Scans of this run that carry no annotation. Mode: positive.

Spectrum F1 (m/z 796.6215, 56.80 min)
- LOW [up to 10%]: 185.045; 420.445; 434.430; 459.275; 523.530; 551.594; 736.624; 753.582; 778.642
- MID [10 to 30%]: 616.667; 634.676
- HIGH [over 30%]: 184.057; 655.646; 737.621

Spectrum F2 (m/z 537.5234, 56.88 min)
- LOW [up to 10%]: 99.108; 113.058; 183.117
- MID [10 to 30%]: 127.053; 141.062; 155.065; 169.082; 239.255; 263.218; 537.524
- HIGH [over 30%]: 225.167; 281.195; 297.236; 519.996

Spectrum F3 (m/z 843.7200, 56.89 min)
- LOW [up to 10%]: 186.022; 505.252; 718.678; 784.664
- MID [10 to 30%]: 185.003; 824.753; 825.765
- HIGH [over 30%]: 184.018

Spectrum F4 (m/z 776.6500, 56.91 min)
- LOW [up to 10%]: 186.019; 390.284; 591.587; 635.620; 758.597
- MID [10 to 30%]: 184.998; 385.292
- HIGH [over 30%]: 184.019; 392.303

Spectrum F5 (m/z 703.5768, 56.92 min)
- LOW [up to 10%]: 339.266; 340.270
- MID [10 to 30%]: 365.251; 685.577
- HIGH [over 30%]: 184.017; 364.251

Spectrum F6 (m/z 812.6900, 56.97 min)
- LOW [up to 10%]: 207.997; 282.280; 283.282; 631.618; 634.644; 650.634
- MID [10 to 30%]: 252.268; 253.272; 266.275; 632.625
- HIGH [over 30%]: 184.073; 264.269; 265.272

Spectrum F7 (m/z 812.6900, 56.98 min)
- LOW [up to 10%]: 184.009; 264.215; 265.220; 619.674; 620.658; 627.573; 648.677
- MID [10 to 30%]: 630.665; 633.652; 634.670
- HIGH [over 30%]: 631.674; 632.656; 649.677; 650.659

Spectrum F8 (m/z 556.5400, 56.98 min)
- LOW [up to 10%]: 244.168; 289.294
- MID [10 to 30%]: 298.310
- HIGH [over 30%]: 270.279; 271.282; 272.286; 283.263; 284.266; 285.269; 299.314; 300.317; 311.294; 312.297; 313.301

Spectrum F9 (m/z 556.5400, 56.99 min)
- MID [10 to 30%]: 283.231; 285.308; 300.309; 415.273
- HIGH [over 30%]: 270.272; 271.277; 272.325; 284.231; 299.323; 311.308; 312.310; 313.285; 538.509; 539.425

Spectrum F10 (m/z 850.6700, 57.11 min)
- LOW [up to 10%]: 146.982; 484.324; 688.622; 791.589
- MID [10 to 30%]: 184.073
- HIGH [over 30%]: 850.674

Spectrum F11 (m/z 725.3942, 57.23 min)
- LOW [up to 10%]: 627.629; 681.596
- MID [10 to 30%]: 333.314; 339.932; 361.239; 682.514
- HIGH [over 30%]: 351.335; 362.232; 364.241; 365.263; 666.500; 669.513; 707.731; 708.458

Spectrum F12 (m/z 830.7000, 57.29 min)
- LOW [up to 10%]: 186.016; 688.682; 787.628
- MID [10 to 30%]: 185.017; 689.692
- HIGH [over 30%]: 184.027

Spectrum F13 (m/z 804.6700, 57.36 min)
- LOW [up to 10%]: 186.005
- MID [10 to 30%]: 185.019; 680.684
- HIGH [over 30%]: 184.032

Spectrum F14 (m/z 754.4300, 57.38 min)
- LOW [up to 10%]: 394.364
- MID [10 to 30%]: 339.952; 361.373; 363.354; 393.283; 711.579; 736.804
- HIGH [over 30%]: 362.359; 379.380; 380.373; 392.280; 613.604; 695.497; 737.473

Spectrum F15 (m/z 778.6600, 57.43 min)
- LOW [up to 10%]: 186.034; 630.747; 637.623; 760.635
- MID [10 to 30%]: 185.023; 387.311; 654.680
- HIGH [over 30%]: 184.030; 392.309

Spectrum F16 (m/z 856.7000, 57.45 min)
- LOW [up to 10%]: 185.992; 715.696; 796.668; 797.641; 813.629
- MID [10 to 30%]: 184.995; 694.683
- HIGH [over 30%]: 184.004

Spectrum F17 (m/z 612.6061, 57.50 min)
- LOW [up to 10%]: 366.378
- HIGH [over 30%]: 264.240

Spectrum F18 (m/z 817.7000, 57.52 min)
- LOW [up to 10%]: 186.010; 632.616; 693.668; 798.742
- MID [10 to 30%]: 184.993; 799.748
- HIGH [over 30%]: 184.001

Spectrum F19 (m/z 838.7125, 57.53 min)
- LOW [up to 10%]: 95.085; 292.300; 653.545; 773.547; 778.601
- MID [10 to 30%]: 146.981; 654.615; 779.611
- HIGH [over 30%]: 184.073; 655.619

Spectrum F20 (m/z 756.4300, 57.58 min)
- LOW [up to 10%]: 184.076; 340.153; 361.424; 363.431; 390.326; 392.343; 418.279; 615.723
- MID [10 to 30%]: 342.105; 362.382; 382.395; 697.644
- HIGH [over 30%]: 380.395; 739.310

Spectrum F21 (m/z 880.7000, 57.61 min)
- LOW [up to 10%]: 186.098; 793.555; 798.762; 821.661; 863.689
- MID [10 to 30%]: 184.990; 739.804
- HIGH [over 30%]: 184.020

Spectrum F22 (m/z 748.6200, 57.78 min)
- LOW [up to 10%]: 185.008; 385.250; 730.513
- MID [10 to 30%]: 364.237; 607.578
- HIGH [over 30%]: 184.006

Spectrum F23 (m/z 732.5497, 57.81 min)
- LOW [up to 10%]: 184.781; 341.298; 364.237; 393.305; 420.330; 714.622
- MID [10 to 30%]: 591.607
- HIGH [over 30%]: 184.026; 392.297

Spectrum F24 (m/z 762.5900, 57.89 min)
- LOW [up to 10%]: 186.010; 621.638
- MID [10 to 30%]: 185.023; 577.541
- HIGH [over 30%]: 184.016

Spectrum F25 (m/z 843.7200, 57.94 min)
- LOW [up to 10%]: 505.226
- MID [10 to 30%]: 184.976; 824.762; 825.749
- HIGH [over 30%]: 184.026

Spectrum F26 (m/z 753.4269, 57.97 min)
- LOW [up to 10%]: 379.970
- MID [10 to 30%]: 340.052
- HIGH [over 30%]: 361.357; 379.352; 736.338

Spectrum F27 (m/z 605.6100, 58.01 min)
- LOW [up to 10%]: 282.246; 283.261; 340.360; 341.348; 574.646; 588.293
- MID [10 to 30%]: 575.645; 605.609
- HIGH [over 30%]: 264.250; 265.242; 586.668; 587.620

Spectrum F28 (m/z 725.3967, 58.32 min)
- LOW [up to 10%]: 601.630; 627.674; 682.614
- MID [10 to 30%]: 333.320; 339.989; 669.577
- HIGH [over 30%]: 351.339; 361.287; 362.274; 364.264; 365.274; 666.525; 707.646; 708.505

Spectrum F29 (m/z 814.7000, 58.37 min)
- LOW [up to 10%]: 184.972; 650.700; 652.781; 673.734; 755.696; 795.889
- MID [10 to 30%]: 629.595; 651.717; 796.773
- HIGH [over 30%]: 184.031

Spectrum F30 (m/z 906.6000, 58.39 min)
- LOW [up to 10%]: 311.342; 605.948; 607.799; 723.717; 789.854; 821.758; 889.777
- MID [10 to 30%]: 185.026; 646.586; 770.701; 838.766; 888.610
- HIGH [over 30%]: 184.029; 824.750

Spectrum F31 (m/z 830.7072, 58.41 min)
- LOW [up to 10%]: 186.078; 266.285; 284.293; 384.383
- MID [10 to 30%]: 185.077
- HIGH [over 30%]: 184.073; 650.644

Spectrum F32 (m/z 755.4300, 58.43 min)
- MID [10 to 30%]: 341.977; 362.315; 392.315; 393.272; 696.511
- HIGH [over 30%]: 361.370; 363.335; 379.357; 380.372; 381.373; 614.623; 695.484; 737.848; 738.484

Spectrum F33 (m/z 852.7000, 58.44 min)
- LOW [up to 10%]: 95.086; 125.000; 425.398
- HIGH [over 30%]: 184.073; 852.689

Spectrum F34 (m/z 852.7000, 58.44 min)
- LOW [up to 10%]: 184.026; 712.502
- HIGH [over 30%]: 711.696

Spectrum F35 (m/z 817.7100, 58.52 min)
- LOW [up to 10%]: 186.015; 798.743
- MID [10 to 30%]: 185.011; 799.738
- HIGH [over 30%]: 184.016

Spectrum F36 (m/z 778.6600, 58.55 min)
- LOW [up to 10%]: 146.982; 186.078
- MID [10 to 30%]: 185.077; 654.615
- HIGH [over 30%]: 184.073

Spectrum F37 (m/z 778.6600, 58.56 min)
- LOW [up to 10%]: 186.021; 390.294; 393.257; 418.394; 655.687; 743.655; 760.637; 778.667
- MID [10 to 30%]: 185.020; 387.287; 637.592
- HIGH [over 30%]: 184.031; 392.301; 654.675

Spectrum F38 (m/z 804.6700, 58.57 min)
- LOW [up to 10%]: 186.037; 420.350; 661.679; 662.711; 680.656; 786.702
- MID [10 to 30%]: 185.008; 605.586
- HIGH [over 30%]: 184.033; 663.678

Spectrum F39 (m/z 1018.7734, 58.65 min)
- MID [10 to 30%]: 559.352; 646.713; 680.732; 800.673; 874.409; 1001.960
- HIGH [over 30%]: 676.734; 838.845; 882.733; 925.498; 933.697; 953.766; 959.708; 1000.922

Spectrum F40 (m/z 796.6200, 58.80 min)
- LOW [up to 10%]: 265.208; 459.241; 551.517; 614.654
- MID [10 to 30%]: 264.193; 523.477; 549.497; 616.660; 633.682; 634.668
- HIGH [over 30%]: 183.985; 615.639; 655.591; 737.570

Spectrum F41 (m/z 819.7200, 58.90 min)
- LOW [up to 10%]: 186.003; 463.216; 800.793
- MID [10 to 30%]: 185.005; 801.740
- HIGH [over 30%]: 184.022

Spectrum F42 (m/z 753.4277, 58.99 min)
- LOW [up to 10%]: 362.340; 364.273; 612.681
- MID [10 to 30%]: 340.015; 392.299; 393.317; 735.807; 736.467
- HIGH [over 30%]: 361.382; 379.384

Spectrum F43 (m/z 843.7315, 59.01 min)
- LOW [up to 10%]: 185.026
- MID [10 to 30%]: 702.733; 825.740
- HIGH [over 30%]: 184.041

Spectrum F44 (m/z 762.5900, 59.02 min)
- LOW [up to 10%]: 185.993; 621.638
- MID [10 to 30%]: 184.996; 577.523
- HIGH [over 30%]: 183.997

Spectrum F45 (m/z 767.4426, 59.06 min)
- LOW [up to 10%]: 625.576; 642.685; 708.550; 711.547; 723.476; 749.548
- MID [10 to 30%]: 183.995; 339.963; 707.534; 750.446
- HIGH [over 30%]: 375.362; 393.372; 626.569

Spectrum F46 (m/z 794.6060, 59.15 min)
- LOW [up to 10%]: 292.302; 376.407; 436.466; 521.446; 523.485; 776.667; 777.520
- MID [10 to 30%]: 264.217; 616.628; 632.676; 735.584
- HIGH [over 30%]: 184.025; 614.668; 653.601

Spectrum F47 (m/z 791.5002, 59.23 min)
- LOW [up to 10%]: 184.973; 606.600; 668.732; 733.638; 774.645
- MID [10 to 30%]: 321.995; 417.456; 775.492
- HIGH [over 30%]: 184.022; 418.435; 435.435; 436.464; 607.595; 651.603

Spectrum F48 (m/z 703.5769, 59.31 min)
- LOW [up to 10%]: 339.301; 340.274
- MID [10 to 30%]: 364.271; 365.271; 685.634
- HIGH [over 30%]: 184.064

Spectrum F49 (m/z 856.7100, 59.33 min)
- LOW [up to 10%]: 185.027; 694.743; 715.729; 769.478; 838.841
- MID [10 to 30%]: 796.684; 797.671
- HIGH [over 30%]: 184.020

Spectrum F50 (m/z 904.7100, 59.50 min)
- LOW [up to 10%]: 592.486; 594.528; 603.618; 605.566; 721.703; 768.560; 886.730; 887.859
- MID [10 to 30%]: 845.713
- HIGH [over 30%]: 184.000

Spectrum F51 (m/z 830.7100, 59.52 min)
- LOW [up to 10%]: 689.693; 811.789
- MID [10 to 30%]: 185.000; 668.707; 812.770
- HIGH [over 30%]: 184.019

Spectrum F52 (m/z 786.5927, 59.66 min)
- LOW [up to 10%]: 339.282; 364.274; 367.336; 392.926; 423.392; 645.638
- MID [10 to 30%]: 420.347; 474.390; 768.694
- HIGH [over 30%]: 184.051; 392.287; 395.346; 448.351

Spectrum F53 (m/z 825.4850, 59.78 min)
- LOW [up to 10%]: 551.537; 644.670; 645.684; 684.666
- MID [10 to 30%]: 184.021; 765.626; 766.617
- HIGH [over 30%]: 451.464; 808.441

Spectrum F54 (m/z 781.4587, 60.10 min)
- LOW [up to 10%]: 656.629; 763.842
- MID [10 to 30%]: 339.979; 764.530
- HIGH [over 30%]: 389.417; 407.406

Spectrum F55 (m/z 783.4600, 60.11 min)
- MID [10 to 30%]: 184.007; 340.051; 342.056; 389.428; 390.473; 391.410; 599.595; 600.556
- HIGH [over 30%]: 407.405; 408.447; 409.431; 723.535; 724.610; 766.439

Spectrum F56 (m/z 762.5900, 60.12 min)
- LOW [up to 10%]: 185.996; 621.598
- MID [10 to 30%]: 185.016
- HIGH [over 30%]: 184.008; 577.542

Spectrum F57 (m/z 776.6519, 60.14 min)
- LOW [up to 10%]: 184.933; 390.305; 577.537; 635.619; 758.603
- MID [10 to 30%]: 385.256; 392.266; 591.589
- HIGH [over 30%]: 184.013

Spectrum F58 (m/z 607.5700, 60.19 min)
- LOW [up to 10%]: 137.048; 151.092; 165.164; 239.184; 268.197; 323.301; 588.624; 589.571
- MID [10 to 30%]: 249.214; 265.195; 266.226; 495.298
- HIGH [over 30%]: 267.210; 551.349

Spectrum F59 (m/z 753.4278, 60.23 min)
- LOW [up to 10%]: 390.391; 709.584; 710.648
- MID [10 to 30%]: 339.957; 362.261; 364.271; 365.230; 612.559; 736.397
- HIGH [over 30%]: 361.301; 379.348; 392.293; 393.301; 735.595

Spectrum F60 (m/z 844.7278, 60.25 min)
- LOW [up to 10%]: 185.016; 505.227; 506.253; 665.718; 703.637; 785.633
- MID [10 to 30%]: 826.718
- HIGH [over 30%]: 184.027; 659.632; 682.730

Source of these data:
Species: Homo sapiens
Instrument: LTQ Orbitrap Velos
Preparation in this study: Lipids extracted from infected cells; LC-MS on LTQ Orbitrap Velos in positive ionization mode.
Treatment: mock infection
Time: 72 h post-infection
Strain: 2B4
Dose: MOI 5
Method: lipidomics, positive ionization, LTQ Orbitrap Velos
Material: cells
Data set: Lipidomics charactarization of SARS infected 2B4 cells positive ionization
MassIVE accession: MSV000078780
